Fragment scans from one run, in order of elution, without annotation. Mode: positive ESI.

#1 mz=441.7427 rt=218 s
high, over 25%: [70.070 84.083 110.072 129.103 136.076 192.099 263.138 279.131]
mid, 5 to 25%: [120.082 264.136]

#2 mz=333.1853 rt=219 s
high, over 25%: [70.070 84.084 86.100 110.073 120.082 129.102 173.127 176.117]
mid, 5 to 25%: [84.048 263.136]

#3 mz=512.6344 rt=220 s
high, over 25%: [110.073 129.102 147.076 226.117 230.136 231.123 244.127 248.155]
mid, 5 to 25%: [84.084 389.181]

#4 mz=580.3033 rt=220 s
high, over 25%: [110.072 188.090 226.117 235.143 244.126 263.137 265.152 283.164]
mid, 5 to 25%: [70.071 553.287]

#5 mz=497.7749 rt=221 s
high, over 25%: [86.100 136.076 157.133 198.122 212.126 226.116 235.142 263.137 283.163 389.180]

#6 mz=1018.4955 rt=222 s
high, over 25%: [322.137 643.329 644.333]
mid, 5 to 25%: [284.122 397.207 496.276 964.463 965.467 1000.486 1018.495]

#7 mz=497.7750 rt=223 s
high, over 25%: [86.100 129.103 136.075 170.079 188.090 212.126 226.117 235.141 283.164 389.179]

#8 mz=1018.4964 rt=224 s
high, over 25%: [322.137 397.206 643.330 644.333]
mid, 5 to 25%: [284.122 496.274 964.463 965.472 1000.484 1018.495]

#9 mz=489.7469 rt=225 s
high, over 25%: [187.106 199.070 226.080 244.090 294.143]
mid, 5 to 25%: [70.070 84.048 86.100 142.085 382.700]

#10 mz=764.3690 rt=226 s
high, over 25%: [322.102 334.101 352.112 436.146 448.145 466.156 579.241 680.326 710.336 711.338]

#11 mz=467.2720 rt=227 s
high, over 25%: [86.100 129.103 157.133 198.122 226.117 389.180]
mid, 5 to 25%: [115.088 136.076 248.158 264.132]

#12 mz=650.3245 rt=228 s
high, over 25%: [294.106 322.102 324.117 334.101 352.112 370.123 435.186 465.197 566.282 596.293]

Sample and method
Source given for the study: food metagenome
Mass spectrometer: maXis
Extract: ethanol
Method: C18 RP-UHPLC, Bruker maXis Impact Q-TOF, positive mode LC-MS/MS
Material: food and beverage
Dataset: Global Foodomics dataset 3500
